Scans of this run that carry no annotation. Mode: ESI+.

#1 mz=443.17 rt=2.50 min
Major (> 30 %): 149.0595; 233.0780; 273.0230; 291.0337 | Moderate (5–30 %): 105.0337; 247.0078 | Minor (≤ 5 %): 187.0080; 220.9920; 295.1029; 339.0910

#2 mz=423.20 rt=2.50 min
Major (> 30 %): 167.0701; 423.1952 | Moderate (5–30 %): 131.0492; 149.0596; 161.0596; 163.0750; 193.0859; 405.1867 | Minor (≤ 5 %): 107.0496; 133.0650; 151.0753; 181.0853; 201.0907; 231.0896; 233.1168; 237.1119; 249.1001; 319.1322

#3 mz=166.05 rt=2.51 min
Major (> 30 %): 105.0338; 163.0275 | Moderate (5–30 %): 100.9913; 106.0369; 119.0018; 139.9818; 141.9782; 142.9666; 142.9792; 145.0168; 161.0120 | Minor (≤ 5 %): 114.9711; 116.9661; 124.0863; 137.0119; 137.9869; 143.0012; 148.1116

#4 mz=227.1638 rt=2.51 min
Major (> 30 %): 109.1014; 123.0805; 151.1116 | Moderate (5–30 %): 107.0858; 119.0856; 121.1013; 123.1167; 125.0962; 127.0754; 127.1118; 133.1011; 149.1323; 167.1427; 169.1221; 173.1325; 191.1427; 209.1534 | Minor (≤ 5 %): 135.0803

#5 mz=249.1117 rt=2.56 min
Major (> 30 %): 249.1117 | Moderate (5–30 %): 129.0699; 131.0854; 157.0646; 159.0802; 161.0958; 171.0802; 187.0751; 189.0908; 204.0779; 221.1169; 231.1012 | Minor (≤ 5 %): 128.0620; 143.0853; 144.0567; 145.0645; 199.0749; 216.0779

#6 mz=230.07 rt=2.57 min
Major (> 30 %): 105.0338; 197.0119 | Moderate (5–30 %): 145.0169; 149.0595; 163.0276; 179.0012; 207.0536; 215.0223 | Minor (≤ 5 %): 100.9914; 106.0372; 119.0016; 181.0381; 225.0647

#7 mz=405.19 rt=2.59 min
Major (> 30 %): 167.0701 | Moderate (5–30 %): 107.0494; 131.0490; 161.0596; 163.0751; 181.0856; 193.0858; 405.1884 | Minor (≤ 5 %): 133.0648; 137.0598; 147.0438; 151.0752; 177.0904; 179.0707; 187.0750; 219.1008; 237.1114; 323.1269

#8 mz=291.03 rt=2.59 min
Major (> 30 %): 220.9921; 247.0077; 273.0232; 291.0338 | Moderate (5–30 %): 105.0337; 116.9663; 261.0233 | Minor (≤ 5 %): 149.0598; 187.0084; 202.9808; 204.9972; 219.0130; 263.1151; 268.0542

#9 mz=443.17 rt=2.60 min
Major (> 30 %): 233.0781; 273.0231; 291.0337 | Moderate (5–30 %): 105.0337; 149.0596; 247.0077 | Minor (≤ 5 %): 187.0075; 339.0911

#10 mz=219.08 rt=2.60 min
Major (> 30 %): 105.0338; 163.0275; 189.0907 | Moderate (5–30 %): 131.0854; 143.0359; 145.0169; 149.0597; 159.0803; 174.0673; 175.0755; 181.0379; 197.0111; 201.0909 | Minor (≤ 5 %): 100.9914; 119.0016; 157.0649; 169.0643; 195.9431

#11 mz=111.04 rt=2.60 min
Major (> 30 %): 111.0442; 111.0806

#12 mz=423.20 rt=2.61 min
Major (> 30 %): 167.0701 | Moderate (5–30 %): 131.0492; 149.0596; 161.0595; 163.0751; 181.0854; 193.0857; 231.0902 | Minor (≤ 5 %): 107.0493; 133.0646; 151.0753; 187.0745; 201.0908; 219.1015; 233.1171; 237.1122; 249.0998; 405.1873

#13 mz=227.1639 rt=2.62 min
Major (> 30 %): 109.1014; 125.0961; 151.1116 | Moderate (5–30 %): 107.0858; 121.1013; 123.0806; 127.1118; 133.1012; 135.0806; 149.1323; 153.0906; 163.0273; 163.1118; 167.1067; 173.1322; 189.1121; 191.1428; 209.1539

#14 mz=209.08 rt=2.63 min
Major (> 30 %): 121.0649; 145.0283; 149.0596; 177.0544; 191.0700; 209.0805 | Moderate (5–30 %): 103.0545; 109.0649; 123.0804; 125.0595; 131.0490; 145.1011; 151.1117; 153.0543; 163.0750; 163.1117; 181.0857; 191.1062

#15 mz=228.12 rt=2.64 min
Major (> 30 %): 149.0596 | Moderate (5–30 %): 105.0337; 223.0751 | Minor (≤ 5 %): 126.0993; 205.0646

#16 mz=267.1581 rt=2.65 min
Major (> 30 %): 209.1170; 267.1569 | Moderate (5–30 %): 101.0599; 107.0858; 121.1012; 123.0807; 125.0596; 149.0958; 163.1114; 167.1065; 171.1166; 173.0959; 189.1270; 191.1063; 207.1377; 231.1374; 249.1120; 249.1482

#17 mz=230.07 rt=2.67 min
Major (> 30 %): 105.0338; 197.0119 | Moderate (5–30 %): 145.0171; 149.0595; 163.0275; 179.0014; 181.0381; 207.0536; 215.0225 | Minor (≤ 5 %): 100.9909; 106.0371; 119.0017

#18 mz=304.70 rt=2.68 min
Major (> 30 %): 102.0679; 133.0858 | Moderate (5–30 %): 105.0338; 123.0806; 124.0806; 166.0600; 167.0698; 177.1122; 251.1619; 275.0590 | Minor (≤ 5 %): 109.0650; 135.0807; 146.0935; 165.0524; 181.0491; 187.1470; 233.1531; 293.0705

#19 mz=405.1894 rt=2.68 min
Major (> 30 %): 167.0701 | Moderate (5–30 %): 131.0491; 161.0595; 163.0751; 181.0857; 193.0857; 405.1879 | Minor (≤ 5 %): 107.0494; 133.0648; 137.0596; 147.0439; 151.0754; 175.0753; 179.0700; 187.0752; 219.1013; 323.1274

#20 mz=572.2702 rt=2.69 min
Major (> 30 %): 167.0701; 193.0857 | Moderate (5–30 %): 151.0751; 161.0596; 163.0751; 177.0908; 181.0857; 233.1167; 323.1275; 355.1535 | Minor (≤ 5 %): 131.0490; 137.0595; 179.0703; 181.0494; 187.0748; 201.0910; 237.1117; 387.1802

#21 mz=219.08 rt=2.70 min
Major (> 30 %): 105.0338; 163.0276 | Moderate (5–30 %): 143.0358; 145.0170; 149.0597; 159.0804; 174.0673; 177.0910; 181.0382; 189.0908; 197.0122; 201.0908 | Minor (≤ 5 %): 100.9914; 106.0372; 119.0018; 131.0855; 141.0698; 175.0754

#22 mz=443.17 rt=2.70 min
Major (> 30 %): 149.0596; 233.0780; 273.0231; 291.0338 | Moderate (5–30 %): 105.0337; 187.0080; 247.0076 | Minor (≤ 5 %): 220.9922; 233.1154; 273.0717; 295.1020; 303.0696; 339.0903

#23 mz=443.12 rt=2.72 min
Major (> 30 %): 149.0596; 233.0780; 273.0232; 291.0338 | Moderate (5–30 %): 105.0337; 187.0078; 247.0076; 295.1014; 339.0911 | Minor (≤ 5 %): 220.9920; 229.0448; 273.0711; 303.0703; 319.1332; 321.0806

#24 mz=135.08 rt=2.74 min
Major (> 30 %): 107.0858; 135.0804 | Moderate (5–30 %): 107.0494; 117.0700 | Minor (≤ 5 %): 105.0704; 109.0649; 115.0545; 119.0858

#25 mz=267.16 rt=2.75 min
Major (> 30 %): 209.1170; 249.1482; 267.1567 | Moderate (5–30 %): 111.0808; 121.1014; 123.0806; 125.0598; 125.0962; 141.0908; 149.0960; 163.1115; 167.1066; 173.0959; 189.1271; 191.1065; 207.1376; 213.1268; 231.1377

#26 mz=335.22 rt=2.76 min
Major (> 30 %): 105.0338; 133.0859; 207.0539; 230.0699; 267.0536 | Moderate (5–30 %): 102.0679; 124.0807; 149.0592; 163.0279; 177.1118; 193.0467; 197.0120; 251.1248; 277.1403; 285.0646; 317.1723 | Minor (≤ 5 %): 145.0165; 149.0958

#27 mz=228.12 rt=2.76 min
Major (> 30 %): 105.0338; 149.0597 | Moderate (5–30 %): 223.0754 | Minor (≤ 5 %): 205.0651

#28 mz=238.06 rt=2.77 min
Major (> 30 %): 105.0338; 149.0597; 215.0391 | Moderate (5–30 %): 116.9664; 139.9819; 150.9840; 194.9736; 197.0286; 212.9842; 220.9895 | Minor (≤ 5 %): 106.0372; 150.0913; 154.9815; 163.0274; 182.9739; 197.0116

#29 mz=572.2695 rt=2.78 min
Major (> 30 %): 167.0701; 193.0857 | Moderate (5–30 %): 161.0596; 163.0751; 181.0855; 233.1166; 323.1263; 355.1534 | Minor (≤ 5 %): 131.0491; 137.0593; 151.0751; 177.0907; 179.0700; 187.0752; 201.0911; 219.1014; 237.1114; 387.1789

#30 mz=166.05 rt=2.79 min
Major (> 30 %): 105.0338; 163.0276 | Moderate (5–30 %): 100.9914; 106.0371; 119.0017; 145.0171 | Minor (≤ 5 %): 137.0124; 142.9668; 142.9790

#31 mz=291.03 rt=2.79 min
Major (> 30 %): 220.9921; 247.0077; 273.0232; 291.0339 | Moderate (5–30 %): 105.0338; 116.9665; 261.0233 | Minor (≤ 5 %): 105.0700; 149.0593; 163.1116; 187.0080; 202.9813; 204.9971

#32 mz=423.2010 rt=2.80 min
Major (> 30 %): 167.0701; 231.0900; 249.1005 | Moderate (5–30 %): 131.0489; 161.0597; 163.0751; 193.0857; 197.0121; 213.0791; 267.0537; 273.0236; 285.0642; 291.0334; 405.1870 | Minor (≤ 5 %): 107.0494; 133.0860; 181.0855; 233.1161

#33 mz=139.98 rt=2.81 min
Major (> 30 %): 116.9663; 139.9820 | Moderate (5–30 %): 122.1046

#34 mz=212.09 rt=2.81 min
Major (> 30 %): 106.0371; 150.0630 | Moderate (5–30 %): 105.0338; 149.0596

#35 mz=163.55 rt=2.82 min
Major (> 30 %): 139.9820 | Moderate (5–30 %): 100.9913; 105.0338; 116.9663; 119.0017; 123.0442; 131.0490; 140.9819; 145.0647 | Minor (≤ 5 %): 103.0546; 107.0857; 117.0699; 117.9662; 121.1014; 135.0806; 137.0118; 145.0172; 145.1012

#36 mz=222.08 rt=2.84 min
Major (> 30 %): 105.0338; 191.0762 | Moderate (5–30 %): 103.0242; 147.0500; 149.0596; 165.0606; 181.0342; 199.0448; 207.0501 | Minor (≤ 5 %): 106.0367; 192.0787

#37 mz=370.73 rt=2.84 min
Major (> 30 %): 105.0338; 133.0858; 238.9998; 265.0152; 283.0258 | Moderate (5–30 %): 102.0678; 124.0807; 150.9839; 177.1117; 182.9741; 194.9736; 197.0120; 212.9847; 220.9892; 229.0447; 267.0534; 273.0705; 285.0089

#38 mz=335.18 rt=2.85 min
Major (> 30 %): 105.0338; 230.0696; 335.1821 | Moderate (5–30 %): 149.0595; 163.0276; 197.0118; 207.0537; 251.1249; 267.0535; 285.0639 | Minor (≤ 5 %): 106.0373; 145.0170; 179.0010; 181.0377; 215.0224; 225.0641; 249.0414; 317.1719

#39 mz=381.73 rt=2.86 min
Major (> 30 %): 133.0858; 177.1121 | Moderate (5–30 %): 105.0338; 144.0769; 221.1375; 239.0003; 240.1123; 265.0154; 277.0950; 283.0261; 283.1740; 359.1817; 359.6822; 363.1777 | Minor (≤ 5 %): 212.9835; 218.0986; 220.9886; 233.0683

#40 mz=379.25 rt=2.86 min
Major (> 30 %): 102.0678; 133.0859 | Moderate (5–30 %): 124.0807; 146.0934; 155.0980; 177.1120; 181.0489 | Minor (≤ 5 %): 107.0860; 111.0731; 131.0702; 149.0596; 207.0648; 209.1168; 361.1619; 361.1991

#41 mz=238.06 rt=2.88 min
Major (> 30 %): 215.0391 | Moderate (5–30 %): 105.0338; 116.9664; 139.9820; 154.9815; 197.0281 | Minor (≤ 5 %): 149.0597; 179.0178; 192.0623

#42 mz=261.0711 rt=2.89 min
Major (> 30 %): 215.0390; 238.0550 | Moderate (5–30 %): 116.9663; 139.9820 | Minor (≤ 5 %): 197.0277

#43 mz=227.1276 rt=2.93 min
Major (> 30 %): 107.0858; 109.1014; 121.0285; 121.1012; 123.0805; 125.0961; 127.0753; 133.1010; 135.1166; 151.1116; 163.1115; 181.1219; 191.1427; 209.1534; 227.1272 | Moderate (5–30 %): 145.1010; 165.0546; 173.1321

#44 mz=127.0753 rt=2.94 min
Major (> 30 %): 109.0650; 109.1014; 127.0755 | Minor (≤ 5 %): 101.9421; 116.9666

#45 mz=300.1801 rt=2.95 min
Major (> 30 %): 183.1015; 223.1326; 247.1326; 265.1429 | Moderate (5–30 %): 101.0601; 123.0806; 129.0546; 137.0959; 149.0958; 165.0905; 167.1062; 187.1115; 205.1221; 207.1022; 229.1223; 283.1536 | Minor (≤ 5 %): 107.0494; 155.1067

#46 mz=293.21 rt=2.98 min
Major (> 30 %): 105.0701; 107.0858; 109.0651; 109.1014; 119.0857; 123.0805; 125.0961; 127.1117; 133.1012; 135.0805; 147.1167; 149.0960; 153.0906; 165.1271; 175.1477; 189.1271; 247.0282; 275.2000

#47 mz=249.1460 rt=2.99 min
Major (> 30 %): 129.0523; 249.1458 | Moderate (5–30 %): 159.0804; 161.0959; 187.0748 | Minor (≤ 5 %): 105.0700; 107.0854; 121.0646; 121.1012; 131.0856; 133.1011; 135.0801; 145.1012; 189.0908; 189.1277; 191.1057; 204.0782; 231.1017

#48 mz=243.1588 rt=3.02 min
Major (> 30 %): 107.0858; 109.0651; 109.1012; 111.0810; 123.0809; 123.1171; 133.1011; 139.1115; 165.1272; 173.1322; 207.1376; 209.1531; 225.1470 | Moderate (5–30 %): 105.0703; 135.0802; 139.0754; 179.1427; 191.1431

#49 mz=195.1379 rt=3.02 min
Major (> 30 %): 107.0859; 119.0857; 125.0596; 131.0855; 133.1013; 135.0805; 135.1168; 137.0961; 149.0958; 149.1324; 159.1166; 177.0907; 177.1269; 195.1373 | Moderate (5–30 %): 105.0703; 109.0650; 121.0651; 121.1012

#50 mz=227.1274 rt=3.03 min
Major (> 30 %): 121.0285; 163.1116 | Moderate (5–30 %): 107.0858; 109.1015; 111.0443; 121.1012; 123.0807; 127.0754; 135.1167; 145.1010; 149.0959; 151.1116; 153.1276; 165.0544; 181.1223; 209.1171; 209.1532; 227.1273

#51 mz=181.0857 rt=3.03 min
Major (> 30 %): 105.0338; 123.0441 | Moderate (5–30 %): 107.0858; 121.0648; 121.1012; 135.0804; 139.9821; 163.0750; 163.1114; 171.0649; 181.0849 | Minor (≤ 5 %): 111.0442; 111.0807; 123.0802; 135.1168; 142.0263; 145.1006; 153.0546

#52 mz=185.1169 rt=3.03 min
Major (> 30 %): 121.1012; 139.1117 | Moderate (5–30 %): 107.0858; 111.0806; 111.1171; 125.0598; 125.0961; 131.0855; 149.0957; 149.1327; 153.0546; 154.0621; 157.1217; 167.1062; 167.1432; 176.0770; 185.1154 | Minor (≤ 5 %): 101.0600

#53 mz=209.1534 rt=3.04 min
Major (> 30 %): 109.1014; 111.0807; 127.0754; 133.1012; 151.1116; 153.0908; 173.1323 | Moderate (5–30 %): 107.0858; 109.0650; 121.1014; 131.0855; 135.0803; 139.1117; 149.0596; 149.1324; 177.0545; 191.1426; 209.1533

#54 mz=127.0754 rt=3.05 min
Major (> 30 %): 109.0650; 109.1014; 127.0754 | Minor (≤ 5 %): 109.0285; 116.9662

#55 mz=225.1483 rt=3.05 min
Major (> 30 %): 107.0859; 109.0651; 123.0805; 149.0962; 155.1065; 207.1379; 225.1476 | Moderate (5–30 %): 105.0340; 105.0703; 121.1013; 123.1167; 133.1007; 137.0958; 140.0830; 147.1163; 161.1324; 165.1271; 189.1270

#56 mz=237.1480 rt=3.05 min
Major (> 30 %): 139.0752; 151.0752; 219.1378; 237.1472 | Moderate (5–30 %): 109.0651; 111.0443; 121.0646; 121.1013; 123.0806; 127.1116; 131.0856; 135.0804; 137.0596; 138.0677; 149.0961; 152.0467; 173.1326; 191.1435

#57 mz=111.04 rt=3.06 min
Major (> 30 %): 104.6019

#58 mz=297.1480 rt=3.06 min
Major (> 30 %): 107.0494; 133.0648; 211.0753 | Moderate (5–30 %): 105.0701; 109.0650; 125.0961; 131.0491; 132.0570; 161.0959; 199.0751; 225.0909; 237.0908; 241.0856; 279.1366 | Minor (≤ 5 %): 111.0807; 127.1118; 135.0806; 191.1070

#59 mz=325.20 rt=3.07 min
Major (> 30 %): 325.1982 | Moderate (5–30 %): 107.0859; 109.0651; 119.0857; 123.0807; 125.0964; 133.1012; 153.0909; 161.0954; 163.1109; 165.0904; 181.0496; 205.1217; 207.1371; 209.1154; 265.1043; 289.1794; 307.1866

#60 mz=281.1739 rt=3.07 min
Major (> 30 %): 281.1720 | Moderate (5–30 %): 107.0494; 107.0859; 109.0648; 109.1014; 125.0596; 127.1114; 133.0647; 135.0806; 137.0962; 147.0806; 153.0907; 161.0958; 187.1121; 195.1013; 221.1151; 245.1528; 263.1630

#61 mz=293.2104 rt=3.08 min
Major (> 30 %): 107.0858; 109.0651; 109.1015; 119.0855; 123.0805; 125.0962; 127.1118; 133.1013; 135.0803; 135.1165; 147.1167; 149.0961; 151.1115; 153.0907; 165.1272; 175.1478; 247.0846; 275.2000

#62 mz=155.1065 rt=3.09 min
Major (> 30 %): 109.1014; 119.0856; 137.0960; 155.1064 | Moderate (5–30 %): 101.0600; 109.0649; 113.0599; 113.9639; 127.1117 | Minor (≤ 5 %): 107.0856; 111.0804; 113.0963; 131.9742

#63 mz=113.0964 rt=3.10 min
Major (> 30 %): 113.0599; 113.0963 | Moderate (5–30 %): 113.0000; 113.0235

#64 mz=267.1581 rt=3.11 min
Major (> 30 %): 267.1563 | Moderate (5–30 %): 105.0704; 107.0858; 109.0651; 121.0649; 121.1012; 123.0803; 125.0960; 145.1009; 149.0962; 163.1112; 171.1165; 189.1269; 191.1065; 207.1370; 209.1166; 231.1374; 249.1474

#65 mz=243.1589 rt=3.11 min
Major (> 30 %): 107.0859; 109.0651; 133.1012; 139.1116; 173.1323; 191.1426; 209.1534 | Moderate (5–30 %): 105.0701; 109.1015; 121.1014; 123.0808; 123.1170; 131.0855; 135.0802; 149.0961; 163.1485; 165.1274; 207.1387

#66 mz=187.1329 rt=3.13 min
Major (> 30 %): 123.1169; 133.1012 | Moderate (5–30 %): 105.0700; 109.1015; 111.0807; 141.1275; 151.1116; 187.1323 | Minor (≤ 5 %): 107.0861; 145.0648; 145.1011; 169.1225

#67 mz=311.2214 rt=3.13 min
Major (> 30 %): 107.0858; 109.1015; 119.0858; 123.0807; 125.0962; 127.0754; 127.1118; 133.1013; 137.0960; 147.1165; 149.0959; 151.1115; 155.1065; 165.1271; 175.1478; 189.1273; 225.1122; 275.2001

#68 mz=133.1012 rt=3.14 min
Major (> 30 %): 105.0702; 133.1012 | Moderate (5–30 %): 131.0856 | Minor (≤ 5 %): 103.0547; 115.0544; 122.0489

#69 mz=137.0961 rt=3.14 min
Major (> 30 %): 109.1015; 137.0961 | Moderate (5–30 %): 109.0651; 119.0857 | Minor (≤ 5 %): 107.0858; 117.0703; 122.0371; 122.0730

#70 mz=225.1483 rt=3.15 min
Major (> 30 %): 107.0858; 109.0651; 119.0493; 123.0805; 133.1012; 155.1066; 163.0750; 207.1378; 225.1479 | Moderate (5–30 %): 105.0701; 119.0857; 121.1011; 140.0828; 147.1167; 149.0960; 151.1116; 161.0957; 165.1273

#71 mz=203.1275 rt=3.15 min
Major (> 30 %): 121.1013; 139.1116; 203.1272 | Moderate (5–30 %): 107.0857; 111.1171; 131.0855; 149.0960; 185.1166 | Minor (≤ 5 %): 167.1065

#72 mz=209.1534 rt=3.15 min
Major (> 30 %): 107.0858; 119.0857; 121.0649; 121.1014; 123.1170; 133.1012; 135.1168; 139.1116; 145.1010; 149.0597; 151.1115; 163.1114; 173.1323; 177.0546; 209.1533 | Moderate (5–30 %): 149.1325; 153.0909; 191.1425

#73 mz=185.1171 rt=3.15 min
Major (> 30 %): 121.1013; 139.1116 | Moderate (5–30 %): 107.0858; 111.1171; 131.0856; 149.0961 | Minor (≤ 5 %): 101.0600; 105.0702; 115.1123; 119.0855; 123.0804; 167.1069; 185.1154

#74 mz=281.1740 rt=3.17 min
Major (> 30 %): 107.0494; 133.0648; 147.0803; 187.1115 | Moderate (5–30 %): 109.0651; 121.0648; 127.1117; 135.0802; 153.0905; 155.1064; 159.0807; 161.0960; 177.0910; 195.1017; 221.1176; 245.1529; 263.1628; 281.1739

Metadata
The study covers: Homo sapiens, Felis catus
Mass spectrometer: qExactive
Method: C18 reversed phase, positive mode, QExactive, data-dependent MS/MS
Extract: 70% methanol swab extract
Title: Fermentation Festival Samples GNPS
MassIVE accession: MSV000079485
